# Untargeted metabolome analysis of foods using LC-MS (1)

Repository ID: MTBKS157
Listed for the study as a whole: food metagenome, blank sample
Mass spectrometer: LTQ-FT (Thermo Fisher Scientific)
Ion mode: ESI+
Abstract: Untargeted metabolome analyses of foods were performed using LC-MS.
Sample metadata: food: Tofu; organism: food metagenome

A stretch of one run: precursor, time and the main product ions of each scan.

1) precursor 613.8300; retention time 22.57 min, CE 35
222.8573,14.6
268.2749,25.8
292.0133,10.2
311.0461,14.6
349.2773,40.4
395.9350,34.7
421.1259,30.2
450.9021,20.6
452.4145,84.1
467.3214,66.0
494.2991,59.1
508.2712,15.9
549.2263,42.6
569.3625,24.6
578.2266,34.7
585.5717,100.0
594.7648,12.4
604.3683,44.8

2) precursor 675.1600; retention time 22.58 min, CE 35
275.1923,2.4
290.3122,2.0
303.0548,3.0
303.8879,1.3
346.8807,3.8
365.0547,70.7
416.7962,8.8
417.4359,9.8
421.8755,2.1
471.3128,2.4
482.4941,1.3
483.7147,9.9
494.1642,6.9
523.8105,3.9
528.0832,7.4
545.1055,4.6
546.1675,100.0
547.3599,4.9
600.1329,2.9
631.0660,6.8
639.1884,32.8
645.5660,4.5
648.8545,29.9
657.0660,16.9

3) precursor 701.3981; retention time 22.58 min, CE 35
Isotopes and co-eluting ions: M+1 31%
361.6653,6.0
458.3666,2.8
519.1707,5.0
549.0220,16.4
572.3406,44.7
626.2181,77.9
675.0551,100.0
676.5474,11.8
678.0500,34.0
683.0331,83.0
688.7187,23.1

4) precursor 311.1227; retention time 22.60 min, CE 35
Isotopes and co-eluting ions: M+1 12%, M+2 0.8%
136.0578,4.4
137.0028,3.6
146.9791,1.6
164.9731,17.7
165.9862,14.1
182.0157,100.0
183.0070,84.8
247.9582,1.5
249.1031,2.2
293.2735,1.4
294.0983,8.6
295.1503,9.9

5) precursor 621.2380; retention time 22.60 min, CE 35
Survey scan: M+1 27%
288.9581,21.5
309.3126,14.7
311.1683,100.0
312.1197,65.4
316.1277,20.6
368.7698,17.8
418.0236,19.4
457.3553,5.4
480.2064,5.3
492.9476,24.3
536.0767,21.9
537.3287,35.3
586.6698,65.8

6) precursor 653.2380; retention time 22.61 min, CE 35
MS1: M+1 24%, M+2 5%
243.1827,18.3
311.2971,12.5
426.4234,11.2
491.0735,5.3
515.1902,100.0
527.1950,16.4
607.1950,13.1

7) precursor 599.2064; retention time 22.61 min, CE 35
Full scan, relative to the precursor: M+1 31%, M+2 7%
310.9655,24.5
312.0170,100.0
540.8010,12.3
554.1068,13.8
581.5718,26.0
583.5978,40.4
588.4783,18.2

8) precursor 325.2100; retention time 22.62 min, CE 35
177.9342,1.2
184.9700,1.8
196.1158,5.4
212.1649,3.4
213.1765,3.5
261.2702,1.9
264.1216,1.4
268.1111,17.1
269.1775,100.0
281.2286,4.0
307.2341,1.8
308.2842,1.1
309.1801,1.7

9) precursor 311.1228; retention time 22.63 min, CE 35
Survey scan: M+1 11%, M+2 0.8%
136.0037,4.2
137.0397,5.0
146.9522,1.4
165.0540,20.5
166.0737,16.2
182.0109,100.0
183.0164,89.5
249.1321,2.7
293.1705,1.4
294.1334,7.7
295.1677,13.7

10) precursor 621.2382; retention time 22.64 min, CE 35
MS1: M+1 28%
181.9872,2.1
195.1432,4.3
228.9590,2.9
254.1527,6.7
272.2971,2.7
311.3873,100.0
312.1860,31.5
391.1451,5.4
432.2857,5.8
460.3632,6.5
465.2481,7.2
475.2212,13.0
502.7406,29.4
506.8941,14.3
516.1506,10.0
524.4374,3.8
562.1078,12.0
575.8908,18.5
580.7462,18.7
583.0932,46.5
584.5008,67.8
586.0917,4.7
588.2569,6.5
604.7709,44.7
610.1879,15.5
614.1171,23.9

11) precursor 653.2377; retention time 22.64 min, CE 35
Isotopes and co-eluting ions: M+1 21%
208.9194,6.9
295.7941,39.1
311.1596,100.0
436.9550,6.3
449.3056,5.6
468.2351,22.2
490.6941,37.8
491.3325,43.8
527.0582,11.8
566.5007,52.0
628.0175,19.4
642.3630,65.3

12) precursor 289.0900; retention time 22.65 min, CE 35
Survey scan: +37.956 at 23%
127.0327,100.0
171.0205,2.1
182.7941,1.1
216.2085,1.2
227.0216,7.8
230.2437,2.4
245.1871,1.6
247.8227,2.5
261.0453,1.8
271.0465,11.1
277.1434,2.0
281.0899,4.2

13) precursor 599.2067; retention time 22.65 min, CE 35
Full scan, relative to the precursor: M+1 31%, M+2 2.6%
311.3390,49.2
312.3152,19.0
435.0530,39.6
538.1906,8.2
559.0981,12.8
582.2653,100.0
593.8364,31.1

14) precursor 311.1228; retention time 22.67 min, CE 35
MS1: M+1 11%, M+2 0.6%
135.8960,4.3
136.9528,4.0
164.9755,16.1
165.9847,17.6
181.9895,84.8
183.0897,100.0
248.9937,2.1
293.0498,1.2
294.1091,6.5
295.1731,11.3

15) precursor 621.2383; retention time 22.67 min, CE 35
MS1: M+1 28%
294.0294,3.7
311.1444,100.0
312.3313,13.1
316.2377,3.2
364.9293,5.0
370.4571,34.3
423.0871,6.8
532.8530,3.6
543.3922,5.4
580.1479,43.7
593.0275,49.5
600.6953,37.1
603.3081,9.6
605.0400,10.8
609.7980,26.8
613.2125,14.7

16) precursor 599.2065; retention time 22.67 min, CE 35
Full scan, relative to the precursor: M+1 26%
283.8885,16.6
437.6786,31.1
471.2191,27.0
479.2994,87.6
493.2924,11.1
503.9677,29.0
522.4843,11.4
526.0462,21.4
555.0704,41.7
556.2165,10.4
560.6030,26.0
565.4597,15.2
576.3605,100.0
582.3994,9.8
586.2059,35.2

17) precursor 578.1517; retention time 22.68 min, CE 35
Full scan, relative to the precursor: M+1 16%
167.0925,3.0
189.9410,2.5
192.1756,1.2
213.1270,2.0
221.1382,1.1
222.9988,35.3
246.1592,1.0
271.1525,1.2
283.9945,2.0
294.2147,1.5
312.0248,100.0
313.3127,1.1
325.1615,1.8
330.1497,58.5
333.0047,1.8
351.8874,2.4
354.2299,2.9
405.2078,4.2
492.0826,2.0
519.2541,1.6
533.9742,1.5
541.9806,6.7
548.3649,4.4
560.0972,27.9

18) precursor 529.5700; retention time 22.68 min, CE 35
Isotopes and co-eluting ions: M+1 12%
241.1527,2.9
361.4102,2.4
362.7979,3.8
368.9197,3.0
373.2340,8.3
390.2586,6.1
395.3536,13.1
396.0787,3.9
401.1061,96.3
401.8281,32.1
406.8337,94.1
410.2363,10.2
412.0898,3.6
418.3762,6.3
455.0201,7.2
462.1273,5.1
471.4810,4.5
483.3881,6.2
486.0228,29.2
488.5831,4.5
491.9263,100.0
500.1471,33.7
500.7907,5.4
509.8295,12.9
511.2040,2.7
518.3737,19.6
523.8864,10.9
524.6641,4.2

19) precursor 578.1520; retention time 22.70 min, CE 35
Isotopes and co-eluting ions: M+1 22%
167.1600,3.2
181.0443,3.9
192.9605,1.3
223.0281,66.6
245.0853,1.6
265.9255,4.5
299.9978,1.6
312.0815,81.8
313.0104,2.7
330.0562,100.0
370.1873,3.9
402.0962,1.2
403.1725,1.9
416.0009,1.7
445.9177,1.2
480.0152,4.7
491.9686,3.8
498.3057,11.7
516.1866,1.7
542.1082,10.0
543.8474,1.8
547.6982,5.1
560.2155,32.4
561.3915,1.3
562.4335,8.1
565.2404,11.9
569.2516,14.6

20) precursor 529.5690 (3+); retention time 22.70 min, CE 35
362.8825,4.9
368.6746,13.5
373.2883,8.4
377.0311,5.8
390.3820,8.7
395.3024,7.8
401.1638,81.1
406.7822,91.2
407.4600,8.2
418.6117,5.2
432.1736,7.0
438.4947,8.7
444.0513,18.0
449.8851,12.0
454.8829,5.9
485.8582,15.0
491.9064,100.0
500.2711,40.5
513.0151,7.3
518.3915,20.4
524.1603,15.1
582.7411,5.7
592.4858,8.6
599.5878,35.2
600.5064,7.8
601.5660,5.1
649.8472,4.5
719.7181,7.2

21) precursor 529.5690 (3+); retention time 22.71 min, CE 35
363.4765,7.5
369.0927,6.1
373.1804,5.5
390.3488,6.6
401.2001,100.0
406.7054,82.2
407.5233,16.7
432.2048,10.0
443.8127,17.2
449.7010,5.3
455.1484,15.7
474.7812,5.3
486.0117,10.6
491.9245,69.1
492.8136,15.8
500.3221,46.6
504.6502,5.7
509.5162,7.5
510.6143,6.6
516.1945,5.5
518.4315,16.2
524.0856,45.3
542.8147,5.7
585.7769,5.9
599.5320,33.2
600.4235,8.9
720.6549,6.0
752.3641,6.2

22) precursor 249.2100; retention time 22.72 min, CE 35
94.9569,1.0
137.9344,1.1
172.9197,100.0
174.9446,7.1
190.8597,2.3
203.0772,15.6
204.8127,1.4
213.9914,2.0
218.0194,1.1
220.8913,1.7
224.9468,1.3
231.0003,12.7
240.1854,1.5
241.2339,3.3

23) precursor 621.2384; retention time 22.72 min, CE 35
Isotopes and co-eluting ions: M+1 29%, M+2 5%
245.2155,6.2
254.0674,7.1
302.1519,5.3
311.0693,5.3
312.2908,8.4
313.2498,6.7
365.3850,5.3
431.2197,5.8
470.6843,37.9
475.1525,23.8
477.1593,31.9
479.2173,51.6
483.5098,13.3
497.8940,14.1
518.1637,21.3
527.3718,34.8
537.0840,9.4
558.5582,42.7
568.7050,79.5
579.1085,7.6
585.4348,15.6
599.8593,100.0
605.1185,55.8
613.7346,22.5
614.9432,63.6

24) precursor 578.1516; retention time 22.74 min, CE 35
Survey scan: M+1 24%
192.0166,2.1
223.1412,54.2
227.9351,4.0
266.9584,2.7
289.8447,4.6
294.1913,3.0
300.0038,3.8
312.0631,100.0
312.6696,6.5
314.3610,2.1
330.0959,67.1
336.8753,2.2
356.1961,2.8
375.6545,2.6
388.1514,7.7
401.8247,5.8
405.2341,1.7
498.2610,2.4
512.3062,2.6
513.4329,3.1
516.2748,1.7
518.3399,2.2
542.0944,10.2
548.4522,4.6
559.1901,3.4
560.0999,21.0
568.2358,2.1
569.2062,3.7

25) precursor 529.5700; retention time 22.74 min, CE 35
368.8987,8.4
373.3387,5.7
377.1242,5.1
390.2400,5.1
395.2363,6.5
401.1372,99.1
406.7585,79.0
407.4576,6.9
409.8433,5.5
415.1122,6.9
418.4099,4.6
438.3297,5.0
444.1660,20.1
450.0413,7.6
455.3395,2.4
474.3776,2.3
483.1788,3.0
486.0090,24.8
491.9311,100.0
500.1463,40.7
500.7928,7.9
504.3731,2.8
509.2851,3.7
510.2692,6.6
512.4857,3.4
518.2536,16.0
519.0208,3.4
524.1002,14.8

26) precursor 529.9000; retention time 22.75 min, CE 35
368.6724,11.7
373.2663,4.1
374.1739,3.8
377.2148,5.9
390.3828,7.0
401.1505,100.0
402.0342,3.4
406.8306,74.9
410.0317,4.9
414.9573,6.3
418.4650,5.5
443.9976,14.4
449.6759,11.2
454.8159,5.6
476.7299,4.4
483.4997,5.8
485.7371,17.4
486.4656,3.2
491.8624,97.0
500.0536,35.9
500.7747,5.1
510.2059,10.8
511.0612,4.1
512.0271,4.1
515.5203,4.9
518.3178,21.2
519.2137,3.0
524.0887,39.3

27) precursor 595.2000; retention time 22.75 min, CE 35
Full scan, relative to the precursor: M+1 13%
182.0868,3.5
293.9836,1.2
307.0988,1.6
311.2394,100.0
436.9888,1.3
442.2409,6.2
532.0956,5.9
552.2590,1.9
559.0801,1.2
560.5329,1.1
566.8500,3.4
576.7973,5.4

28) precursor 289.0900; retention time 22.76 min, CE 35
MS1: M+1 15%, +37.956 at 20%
126.9291,100.0
159.1311,1.1
171.1386,1.1
227.0602,4.1
227.8474,3.2
244.9637,2.5
270.9782,5.0
272.2971,3.8

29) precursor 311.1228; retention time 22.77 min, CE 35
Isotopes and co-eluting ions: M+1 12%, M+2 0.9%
136.0742,4.4
164.9775,18.9
181.9855,100.0
248.1295,1.9
293.0789,2.7
294.1591,8.0

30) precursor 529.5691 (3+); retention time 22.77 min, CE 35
373.1965,4.8
378.1022,5.3
390.3151,3.9
395.3280,6.2
401.0096,94.3
401.9420,9.9
406.9014,100.0
409.7657,4.9
418.2701,4.1
443.9671,12.3
444.8937,6.3
449.8685,4.5
455.0206,3.6
485.7462,19.1
491.9179,93.1
492.7872,5.8
500.1656,30.0
513.1451,4.2
518.2242,20.4
520.9023,4.0
524.0970,33.8
562.2204,6.2
586.4443,6.1
592.4313,6.8
599.6495,31.5
600.4759,6.4
619.9196,5.2
719.7885,3.9

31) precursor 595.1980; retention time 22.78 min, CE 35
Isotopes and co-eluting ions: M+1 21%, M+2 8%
294.1883,5.1
311.1500,100.0
403.0258,3.2
404.6693,8.2
458.9641,5.2
505.4016,2.2
551.1685,2.5
577.4080,2.6
578.3568,2.2

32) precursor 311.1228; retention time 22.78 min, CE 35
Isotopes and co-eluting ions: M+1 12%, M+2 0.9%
136.0524,6.7
137.0587,1.7
138.0622,1.6
146.9660,1.3
148.9818,1.8
164.9226,12.0
166.0523,13.6
167.1138,16.6
182.0156,80.3
183.0023,73.4
183.9997,100.0
223.9680,1.4
250.0405,2.2
266.9038,7.1
293.0272,1.0
295.1292,11.3
296.1063,21.6

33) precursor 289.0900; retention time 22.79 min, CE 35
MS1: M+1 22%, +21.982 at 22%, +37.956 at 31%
105.0442,1.6
127.0085,100.0
133.0113,1.5
156.8347,5.0
171.0415,3.2
184.9765,2.2
203.7601,1.3
214.2717,2.2
217.1446,1.4
226.9155,2.1
229.2018,1.9
238.2584,2.0
243.3000,1.3
247.8145,1.8
258.8616,6.0
260.8488,1.4
266.2482,3.2
271.1649,4.6

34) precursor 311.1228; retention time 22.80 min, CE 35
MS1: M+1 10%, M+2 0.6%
135.9706,4.2
147.0175,1.1
165.0184,18.7
182.0063,100.0
248.1047,2.0
293.1359,1.6
294.1858,8.1

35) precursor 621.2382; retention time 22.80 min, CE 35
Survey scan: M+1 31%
293.3678,6.9
311.2197,100.0
344.3635,1.3
430.3201,1.9
453.7294,4.9
466.1505,1.7
490.5134,3.7
491.9114,2.7
496.4950,2.6
512.8167,6.4
515.0760,1.4
521.2427,1.8
552.9761,6.1
561.8028,1.6
577.4294,2.6
578.2813,1.9
580.8105,10.1
583.3441,1.3
586.1795,3.7
611.2454,7.4

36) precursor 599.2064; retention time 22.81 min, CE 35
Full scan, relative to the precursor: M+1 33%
182.1921,3.9
224.1099,3.1
253.2607,3.5
270.1732,6.6
271.8677,6.3
302.2284,5.1
303.1211,2.0
311.1094,40.7
432.5173,63.4
434.8910,2.2
438.3958,14.8
452.1950,4.1
469.1283,5.5
475.3885,25.3
502.8478,68.2
509.6577,3.7
513.7766,1.7
554.5490,2.8
555.3185,100.0
556.1053,29.9
563.2140,57.7
570.1795,38.0
578.6744,4.2
579.6992,23.4
583.9135,12.3

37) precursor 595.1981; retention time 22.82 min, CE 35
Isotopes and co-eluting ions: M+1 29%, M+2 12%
181.9526,7.1
311.2055,100.0
320.2877,1.1
466.3370,1.0
481.2557,1.2
513.6779,1.4
542.9007,1.4
583.6100,3.1
587.1653,1.7

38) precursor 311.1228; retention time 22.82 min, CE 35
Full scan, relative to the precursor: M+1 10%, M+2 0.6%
135.9815,4.9
137.0087,1.7
138.0987,1.8
165.0888,10.1
165.9720,10.7
167.0609,18.2
181.9765,79.9
183.0045,57.8
184.0437,100.0
250.0600,4.1
264.8449,2.1
294.0892,2.2
295.2501,7.3
296.1747,15.9

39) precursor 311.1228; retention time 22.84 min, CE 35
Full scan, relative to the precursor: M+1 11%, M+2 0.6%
136.0713,4.3
165.0337,18.7
182.0227,100.0
248.0157,1.3
293.1951,2.9
294.2189,7.0

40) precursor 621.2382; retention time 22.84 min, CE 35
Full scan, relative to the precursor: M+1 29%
181.8456,2.4
218.9599,3.9
294.1210,3.2
311.1597,100.0
362.4362,1.1
406.3915,1.9
459.2166,2.2
534.2510,1.6
550.7187,1.1
554.3431,7.7
558.5920,3.5
584.0612,5.4
586.3348,2.8
593.0970,1.9
600.0965,5.0
602.6245,1.6
612.2581,6.7

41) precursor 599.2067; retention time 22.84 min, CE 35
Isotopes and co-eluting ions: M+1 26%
252.9970,10.6
422.8621,21.6
431.1230,18.5
508.7634,30.9
535.9847,58.4
555.7396,19.0
569.9018,100.0

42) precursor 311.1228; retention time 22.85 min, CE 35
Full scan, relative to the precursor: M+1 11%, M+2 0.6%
136.0296,12.2
137.1811,3.2
138.0787,1.8
165.0421,12.2
166.0457,8.3
167.0547,13.0
182.0116,62.2
183.0204,64.5
184.0759,100.0
249.9279,3.9
267.0178,1.5
272.8933,1.3
276.9909,2.0
295.1424,8.0
296.0419,14.8

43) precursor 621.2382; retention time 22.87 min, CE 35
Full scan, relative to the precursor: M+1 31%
182.0265,1.8
303.3330,5.7
311.1798,100.0
458.3951,2.4
471.0264,5.1
520.0194,5.9
528.8554,5.2
562.2414,7.7
573.6773,7.3
602.3708,2.2
603.2517,2.8
609.4476,1.2
610.7890,20.8

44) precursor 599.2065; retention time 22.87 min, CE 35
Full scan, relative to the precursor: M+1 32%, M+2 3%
242.3052,1.5
275.9033,1.7
311.0213,8.9
315.2611,1.8
419.1713,2.8
433.1255,2.2
469.4926,3.7
481.0096,1.2
494.2205,1.5
502.6535,32.6
518.7762,7.5
520.7246,5.0
521.8606,1.1
555.5428,100.0
556.2753,4.2
561.1292,1.6
570.8041,1.4
580.5731,5.8
581.3968,1.3
582.9100,2.6
588.6483,1.1
590.5346,6.8
591.3721,1.5

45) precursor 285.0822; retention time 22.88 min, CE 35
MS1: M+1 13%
136.0893,1.4
138.9786,1.2
153.0488,100.0
222.9198,3.8
257.2433,1.1
267.2339,7.4

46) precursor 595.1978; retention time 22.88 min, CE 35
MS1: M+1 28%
182.0406,4.0
275.1329,1.5
311.1211,100.0
312.1716,47.6
335.1289,5.6
403.1259,6.5
449.0131,1.4
461.3636,1.4
488.0039,3.0
497.9215,1.2
518.4462,1.1
532.8575,2.2
539.6581,9.5
541.6385,13.7
562.9484,13.1
566.1536,4.4
568.5119,10.9
576.2337,3.0
578.1873,9.1
586.8609,3.7

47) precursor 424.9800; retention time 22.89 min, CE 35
147.8278,1.9
186.0010,3.8
213.2485,7.4
263.2100,12.2
265.7964,100.0
295.1888,14.1
296.0006,2.6
302.1125,3.2
313.8275,4.6
345.1338,4.6
353.3481,4.8
359.0092,1.4
364.2531,4.9
365.0877,3.8
366.2994,7.3
378.3824,40.9
380.7941,10.5
384.3955,35.1
390.1412,24.6
392.8595,12.2
403.7182,7.3
406.9254,28.4
415.2298,4.9
416.7849,49.2

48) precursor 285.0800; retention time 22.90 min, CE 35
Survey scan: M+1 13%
146.0387,2.2
152.9472,100.0
241.0606,1.2
254.8443,1.1
267.2906,2.1

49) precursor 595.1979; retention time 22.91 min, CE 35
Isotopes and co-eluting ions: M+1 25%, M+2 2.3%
182.1402,1.7
287.0488,3.3
311.1281,100.0
312.0635,75.4
343.9030,2.6
355.9850,10.1
370.2855,2.9
404.2667,8.6
418.2224,3.1
449.4198,2.6
527.3355,2.6
555.0528,1.3
565.3210,6.7
578.3861,2.4
585.4647,5.6

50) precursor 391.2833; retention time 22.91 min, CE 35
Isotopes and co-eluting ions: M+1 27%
148.9530,29.1
149.8781,21.4
260.8188,29.0
278.9462,17.2
280.1059,5.1
291.7190,11.5
347.2490,15.6
374.4145,7.8
382.2109,100.0

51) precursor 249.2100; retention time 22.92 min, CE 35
100.9808,5.5
103.9688,3.7
116.8815,9.1
160.9590,1.1
172.9963,100.0
174.8351,6.8
176.2090,1.2
191.0372,2.1
203.0252,8.4
220.9917,1.9
228.2263,1.8
230.9285,13.9
240.1569,1.9
